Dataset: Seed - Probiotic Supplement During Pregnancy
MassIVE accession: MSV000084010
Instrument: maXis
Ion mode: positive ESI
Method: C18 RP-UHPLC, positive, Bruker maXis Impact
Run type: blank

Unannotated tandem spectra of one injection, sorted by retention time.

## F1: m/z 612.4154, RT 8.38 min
269.138	1
283.262	1
284.269	1
315.095	1
317.176	1
389.176	1
609.344	1
609.412	2
609.846	1
612.415	100

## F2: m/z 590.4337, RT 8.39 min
87.043	5
115.073	4
117.089	5
175.134	6
379.208	9
397.216	8
411.364	5
587.353	5
587.416	100
588.419	36

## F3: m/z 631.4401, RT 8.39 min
175.131	4
505.300	4
621.426	3
628.407	6
628.915	13
629.416	8
629.463	18
631.443	100

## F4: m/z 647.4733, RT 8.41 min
337.110	3
481.258	2
505.290	3
506.307	3
612.419	3
612.918	3
613.422	2
644.424	2
645.417	4
647.474	100

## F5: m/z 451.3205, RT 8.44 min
433.317	3
437.342	3
449.305	5
451.320	100

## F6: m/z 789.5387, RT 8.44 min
337.105	3
365.131	3
476.315	2
551.328	3
613.433	1
786.467	2
786.549	2
787.445	2
787.540	3
789.537	100

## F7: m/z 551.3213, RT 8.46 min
449.253	11
450.257	3
451.268	7
477.249	12
478.245	3
495.258	5
496.271	2
519.305	2
549.309	5
551.322	100

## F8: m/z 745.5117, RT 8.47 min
541.293	1
714.391	1
743.410	1
743.473	2
743.915	1
745.511	100

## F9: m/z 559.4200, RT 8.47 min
519.308	4
520.321	2
557.371	2
557.413	2
559.420	100

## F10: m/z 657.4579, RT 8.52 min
375.203	1
611.421	1
611.916	1
653.872	1
654.450	1
655.425	1
655.477	1
655.917	1
657.459	100

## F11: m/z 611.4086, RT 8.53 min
309.278	5
317.172	5
487.379	2
608.410	2
609.342	5
609.399	3
609.859	2
611.407	100

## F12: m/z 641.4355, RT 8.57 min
283.258	1
305.158	3
345.206	1
638.412	1
638.909	1
639.415	2
639.918	1
641.436	100

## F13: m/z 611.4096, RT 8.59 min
283.265	5
317.173	4
608.401	5
609.347	12
609.416	9
609.850	6
611.407	100

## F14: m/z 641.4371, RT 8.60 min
283.266	1
305.161	1
325.201	1
639.393	1
639.453	1
641.437	100

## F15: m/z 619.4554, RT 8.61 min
331.953	10
351.963	10
393.972	19
413.977	15
455.991	18
475.997	23
477.991	39
540.006	100
541.009	10
558.019	31

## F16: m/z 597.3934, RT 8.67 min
574.397	5
574.885	5
594.900	4
595.342	7
595.419	5
597.390	100

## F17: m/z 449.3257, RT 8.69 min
184.889	3
363.265	4
446.323	4
447.327	5
449.323	100

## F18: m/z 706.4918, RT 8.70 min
365.144	5
703.480	8
704.404	4
704.466	4
706.492	100

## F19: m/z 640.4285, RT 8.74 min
283.263	2
305.156	1
311.293	3
317.177	1
325.197	1
604.891	1
637.421	1
637.499	1
638.358	1
640.429	100

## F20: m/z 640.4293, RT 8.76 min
283.261	3
305.156	1
311.295	1
325.198	1
590.379	1
637.411	1
637.465	1
638.378	1
638.605	1
640.430	100

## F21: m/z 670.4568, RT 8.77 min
640.434	1
667.386	4
667.461	2
667.506	4
667.891	1
667.927	2
668.391	2
668.514	2
670.457	100

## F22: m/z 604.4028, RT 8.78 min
262.988	5
333.207	5
600.910	5
601.452	9
602.402	12
604.402	100

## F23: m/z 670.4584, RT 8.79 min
311.293	1
465.317	1
667.390	2
667.458	2
667.505	2
667.895	1
668.471	1
668.516	1
670.459	100

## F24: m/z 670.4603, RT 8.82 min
667.410	1
667.516	1
668.516	1
670.461	100

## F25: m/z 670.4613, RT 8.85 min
669.454	1
669.961	1
670.462	100

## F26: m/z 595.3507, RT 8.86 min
465.218	2
483.220	2
539.285	11
540.291	5
593.304	1
593.338	2
593.424	3
595.350	100

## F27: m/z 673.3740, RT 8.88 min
670.461	100
670.963	80
671.464	36

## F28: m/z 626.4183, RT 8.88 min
478.994	6
541.013	11
559.021	4
623.037	100
623.467	5
624.039	30
626.414	39

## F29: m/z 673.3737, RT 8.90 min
407.208	5
669.954	8
670.460	100
670.961	79
671.463	36
673.375	8

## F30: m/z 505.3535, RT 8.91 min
184.890	8
437.345	4
460.326	4
461.334	11
503.371	4
505.353	100

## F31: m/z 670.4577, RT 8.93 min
312.299	1
459.322	5
667.096	2
667.421	3
667.502	1
667.953	1
668.456	1
668.520	1
668.897	1
670.458	100

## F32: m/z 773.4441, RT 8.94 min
337.105	28
338.105	6
459.325	100
460.329	26
461.332	5
771.536	6

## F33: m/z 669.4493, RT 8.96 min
459.329	1
666.750	2
667.085	2
667.387	1
667.414	1
667.446	2
667.498	2
667.905	1
667.948	1
669.451	100

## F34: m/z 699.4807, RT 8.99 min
349.185	1
389.250	1
409.267	1
409.763	1
438.286	1
447.292	1
524.334	1
525.344	1
697.466	2
699.479	100

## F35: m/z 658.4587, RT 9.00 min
115.074	15
305.159	11
387.248	6
445.280	6
632.940	7
638.410	5
655.435	100
655.939	75
656.435	38
656.940	9

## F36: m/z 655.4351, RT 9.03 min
311.297	2
337.104	5
338.112	7
632.425	11
632.930	4
652.384	3
653.381	4
653.426	6
653.488	2
655.432	100

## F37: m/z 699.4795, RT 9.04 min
698.469	1
698.969	1
699.479	100
699.810	1

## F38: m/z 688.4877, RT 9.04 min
115.074	33
117.091	100
175.133	75
313.201	32
331.212	30
389.253	77
447.292	60
505.337	53
563.377	57
621.423	38

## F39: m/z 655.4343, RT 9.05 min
337.101	3
338.112	5
632.431	17
632.928	8
652.411	2
653.445	6
653.929	3
655.433	100

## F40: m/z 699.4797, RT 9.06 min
698.469	2
698.974	2
699.479	100
699.846	1

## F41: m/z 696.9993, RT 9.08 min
117.090	100
175.134	53
186.125	49
389.253	67
409.273	60
447.291	94
467.312	80
487.331	69
496.333	83
525.350	55

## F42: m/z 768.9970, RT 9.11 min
725.453	3
766.008	4
768.997	100

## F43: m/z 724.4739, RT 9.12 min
284.813	6
721.516	6
722.484	4
724.467	100

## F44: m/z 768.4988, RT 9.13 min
133.085	2
162.907	4
199.132	2
289.163	2
337.108	3
765.513	4
768.494	100

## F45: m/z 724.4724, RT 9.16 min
87.043	2
621.329	3
622.319	2
699.476	2
721.462	2
722.480	2
724.469	100

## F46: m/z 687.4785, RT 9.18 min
115.074	23
117.089	10
311.183	8
387.243	11
445.276	11
561.365	8
684.454	100
684.958	73
685.459	26
685.953	9

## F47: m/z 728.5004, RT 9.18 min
702.466	1
724.971	17
725.150	1
725.486	12
725.831	8
725.973	4
726.168	8
726.499	3
726.845	2
728.501	100

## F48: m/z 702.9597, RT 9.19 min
117.090	8
175.129	5
337.105	4
467.814	5
698.984	5
699.478	72
699.977	82
700.482	34
700.981	9
702.956	100

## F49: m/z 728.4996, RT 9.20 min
706.149	1
724.973	5
725.158	1
725.493	7
725.830	5
725.976	1
726.171	5
726.497	1
726.830	1
728.500	100

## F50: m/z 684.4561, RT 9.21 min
115.074	2
295.013	2
387.232	2
503.321	2
661.453	4
662.458	2
680.943	28
681.447	17
681.944	4
684.454	100

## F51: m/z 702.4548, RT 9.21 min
108.085	5
117.090	8
175.132	4
233.175	3
409.263	4
698.979	22
699.479	44
699.979	42
700.480	20
702.454	100

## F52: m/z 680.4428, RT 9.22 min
295.006	3
337.107	6
365.137	15
471.278	2
661.451	8
677.445	6
678.445	3
680.441	100

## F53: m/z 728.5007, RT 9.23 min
724.972	1
725.496	3
725.829	3
726.168	2
726.498	1
728.500	100

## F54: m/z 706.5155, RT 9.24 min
87.045	42
99.079	34
108.086	47
115.075	46
117.091	100
157.122	53
175.132	83
233.173	51
702.955	65
703.455	48

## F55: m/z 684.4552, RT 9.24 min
117.089	3
661.452	4
661.959	5
662.463	2
680.947	24
681.445	21
681.932	3
682.457	3
684.453	100

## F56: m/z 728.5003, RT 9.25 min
725.497	2
725.835	2
726.169	1
726.507	1
728.500	100

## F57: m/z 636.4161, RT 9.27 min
283.266	5
333.203	4
413.265	4
633.159	5
633.445	5
634.152	7
634.458	4
636.416	100

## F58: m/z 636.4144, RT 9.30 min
283.264	6
284.815	4
311.293	7
333.206	4
413.274	4
633.152	8
633.450	6
634.149	11
636.415	100

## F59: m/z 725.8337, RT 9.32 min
115.075	4
190.903	3
233.174	4
337.105	5
338.111	3
389.251	3
445.282	3
723.398	4
723.550	3
725.832	100

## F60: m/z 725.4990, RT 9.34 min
87.046	3
337.102	4
667.341	15
723.398	49
725.499	100

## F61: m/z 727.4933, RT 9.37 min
724.823	4
725.161	6
725.499	41
725.832	48
727.491	100

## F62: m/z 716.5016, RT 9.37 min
157.120	6
387.233	8
409.264	6
445.276	7
447.294	9
505.338	10
713.477	100
713.980	84
714.476	42
714.984	16

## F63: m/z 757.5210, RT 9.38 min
284.818	1
365.134	1
727.500	1
754.488	1
755.473	1
757.522	100

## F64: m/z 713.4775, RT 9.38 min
87.044	3
115.074	9
117.091	3
157.124	4
175.134	4
233.175	4
438.294	3
690.469	5
690.979	4
713.477	100

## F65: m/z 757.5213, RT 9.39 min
756.521	2
757.012	2
757.520	100
757.922	1

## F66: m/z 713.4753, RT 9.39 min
108.085	2
117.090	2
447.296	3
467.304	2
525.356	3
563.380	2
679.458	2
690.473	4
690.975	3
713.474	100

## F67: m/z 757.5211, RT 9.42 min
756.510	2
757.018	1
757.521	100
757.871	1
757.902	1

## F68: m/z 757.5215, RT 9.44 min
756.511	3
757.016	3
757.521	100

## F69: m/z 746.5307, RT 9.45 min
117.091	84
175.132	63
313.198	38
389.251	92
447.294	100
505.335	68
563.379	64
621.420	66
679.465	47
737.508	41

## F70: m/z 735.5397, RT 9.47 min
87.044	34
99.080	21
108.085	58
115.075	34
117.090	100
137.108	20
157.122	47
175.132	72
233.176	22
309.232	9

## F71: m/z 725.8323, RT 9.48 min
117.091	1
175.133	1
438.289	1
496.828	1
722.482	2
723.448	1
723.486	2
725.833	100

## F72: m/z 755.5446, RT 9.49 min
175.134	55
233.179	46
389.251	46
447.295	100
505.335	40
621.422	43
679.461	57
752.479	45
752.992	41
753.503	36

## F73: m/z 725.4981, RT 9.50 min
101.060	1
175.133	1
284.823	1
337.106	1
409.267	1
621.433	1
721.985	3
722.492	2
722.539	2
725.499	100

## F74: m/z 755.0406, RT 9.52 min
115.076	57
117.090	100
157.102	45
447.291	52
503.323	41
679.465	47
751.474	43
751.516	60
752.535	42
752.969	37

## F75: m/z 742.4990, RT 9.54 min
115.074	30
117.091	12
175.132	12
387.237	14
389.252	16
445.277	12
447.292	15
561.363	11
563.380	10
742.498	100

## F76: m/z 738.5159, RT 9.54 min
99.080	21
108.084	16
115.075	15
117.091	30
175.134	28
496.334	17
661.457	15
735.490	100
735.995	68
736.494	39

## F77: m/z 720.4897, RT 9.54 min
117.090	28
175.132	27
409.267	34
438.290	28
447.293	29
467.313	46
467.815	25
496.330	39
496.836	29
720.485	100

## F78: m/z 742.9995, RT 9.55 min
115.075	14
117.091	8
387.233	6
389.253	6
445.278	7
447.291	4
561.362	5
719.486	6
725.830	5
742.999	100

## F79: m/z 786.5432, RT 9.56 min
117.092	1
337.104	1
343.772	1
756.516	1
757.517	2
758.025	1
783.591	3
784.024	1
784.848	1
786.542	100

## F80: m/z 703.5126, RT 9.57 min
223.061	53
225.040	35
281.051	37
299.062	48
341.019	39
355.070	100
356.072	48
359.026	33
371.102	41
701.512	28

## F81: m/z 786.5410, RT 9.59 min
284.820	1
783.595	1
784.607	1
786.542	100

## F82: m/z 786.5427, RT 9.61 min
785.535	3
786.036	3
786.542	100

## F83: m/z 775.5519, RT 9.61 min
117.090	74
175.133	63
186.124	39
389.251	86
447.293	100
505.336	75
563.376	65
621.420	68
679.465	62
737.505	54

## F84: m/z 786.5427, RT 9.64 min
785.533	5
785.614	1
786.036	4
786.412	1
786.543	100

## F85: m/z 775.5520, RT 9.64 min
117.091	100
175.132	72
186.123	47
389.251	88
447.294	89
505.336	70
563.378	72
621.420	63
679.463	62
737.502	42

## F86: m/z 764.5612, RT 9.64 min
87.044	33
99.080	58
108.085	67
115.076	59
117.090	90
118.094	24
137.107	37
157.121	48
175.133	100
233.174	55

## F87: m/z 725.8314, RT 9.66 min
117.091	1
157.122	1
175.131	1
337.102	1
409.272	1
447.289	1
496.337	1
621.420	1
725.833	100

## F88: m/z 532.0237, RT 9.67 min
174.072	10
249.063	8
261.132	10
275.162	9
305.089	8
318.793	17
336.802	15
363.791	9
381.801	14
532.024	100

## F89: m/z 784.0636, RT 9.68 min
117.093	58
186.122	36
389.246	47
447.294	44
505.335	66
563.377	43
725.509	70
725.828	88
726.161	100
726.496	41

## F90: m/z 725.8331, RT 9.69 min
87.046	1
115.075	1
117.091	2
175.131	1
313.197	1
380.748	1
438.292	1
621.410	1
679.470	1
725.833	100

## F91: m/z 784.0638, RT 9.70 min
117.090	34
389.252	52
447.293	37
505.345	36
563.383	35
621.427	35
725.502	55
725.836	100
726.165	74
726.502	38

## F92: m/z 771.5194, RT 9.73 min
115.075	20
117.090	19
175.132	14
389.251	18
445.278	12
447.294	17
505.336	20
563.377	15
621.421	16
771.518	100

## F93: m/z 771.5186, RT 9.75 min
115.074	6
117.090	4
233.172	3
389.254	6
445.281	3
447.297	4
563.375	4
621.423	6
679.461	3
771.518	100

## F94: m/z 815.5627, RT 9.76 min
284.810	1
725.835	1
785.525	1
786.543	2
787.046	1
788.062	1
813.582	1
815.563	100

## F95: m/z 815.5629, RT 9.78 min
157.106	1
337.108	1
726.844	1
786.535	1
808.156	1
812.745	1
813.547	1
815.563	100

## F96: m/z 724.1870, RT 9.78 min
107.967	43
108.085	50
115.076	83
117.089	72
175.132	100
380.241	69
438.793	44
467.308	47
505.340	44
722.497	58

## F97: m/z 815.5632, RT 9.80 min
814.559	4
815.056	5
815.415	1
815.563	100

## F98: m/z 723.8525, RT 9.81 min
117.092	100
175.132	95
186.125	74
389.256	80
409.272	94
467.308	74
524.341	58
525.860	57
720.514	57
721.478	61

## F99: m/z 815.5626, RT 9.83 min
814.554	7
815.058	6
815.563	100
815.913	1

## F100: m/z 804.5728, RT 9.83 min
117.091	85
157.102	44
175.133	57
389.251	94
447.294	99
505.338	100
563.378	82
621.420	68
679.464	58
737.503	59

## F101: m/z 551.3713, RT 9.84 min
191.022	3
247.047	3
249.066	3
298.349	3
299.350	2
447.296	2
551.371	100

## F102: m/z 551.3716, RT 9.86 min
233.108	2
247.046	2
298.346	2
307.104	2
331.211	2
447.301	2
551.369	100

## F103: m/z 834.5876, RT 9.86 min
117.090	100
175.133	82
215.144	51
389.252	81
447.295	82
505.336	69
563.377	58
621.419	55
679.464	47
737.510	54

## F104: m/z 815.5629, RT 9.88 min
814.555	12
815.058	11
815.415	1
815.564	100

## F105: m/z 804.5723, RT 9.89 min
115.075	46
117.090	76
175.133	63
389.253	84
447.294	100
505.336	90
563.376	64
621.420	70
679.463	52
737.502	46

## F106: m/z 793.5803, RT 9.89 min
99.080	20
108.085	57
115.075	50
117.091	84
137.107	20
157.122	22
166.127	15
175.133	100
233.174	41
291.214	17

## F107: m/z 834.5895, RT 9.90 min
117.090	72
157.103	54
175.133	81
186.123	80
389.252	86
447.294	100
505.333	62
563.375	70
621.420	69
679.464	55

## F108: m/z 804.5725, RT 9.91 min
115.075	48
117.090	100
175.132	52
389.253	81
447.295	93
505.335	84
563.378	64
621.420	58
679.462	47
801.040	50

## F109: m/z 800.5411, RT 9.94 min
117.090	12
175.132	10
389.251	14
447.293	17
505.336	14
563.380	10
621.422	11
679.465	11
795.549	8
800.539	100

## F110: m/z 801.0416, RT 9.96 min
117.092	16
389.254	11
447.296	8
505.337	7
563.377	10
621.416	9
679.458	8
737.506	8
799.536	7
801.041	100

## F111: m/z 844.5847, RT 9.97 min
190.901	1
337.108	2
505.340	1
726.501	1
815.564	2
816.072	2
841.637	1
844.583	100

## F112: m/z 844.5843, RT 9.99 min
117.093	1
725.838	1
815.549	1
842.644	1
844.584	100

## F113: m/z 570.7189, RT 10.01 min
119.956	4
570.719	100

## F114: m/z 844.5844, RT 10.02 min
175.132	1
844.584	100

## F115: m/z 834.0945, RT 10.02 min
117.091	89
175.132	78
186.122	47
389.251	90
447.296	100
505.335	78
563.376	63
621.423	58
679.464	61
737.502	45

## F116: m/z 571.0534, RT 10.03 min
99.080	1
371.244	1
447.295	2
571.052	100

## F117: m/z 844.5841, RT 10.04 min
843.576	9
844.078	9
844.585	100

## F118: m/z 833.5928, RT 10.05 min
117.090	80
175.132	62
186.123	50
389.251	70
447.294	100
505.336	89
563.378	75
621.420	76
679.459	64
737.507	63
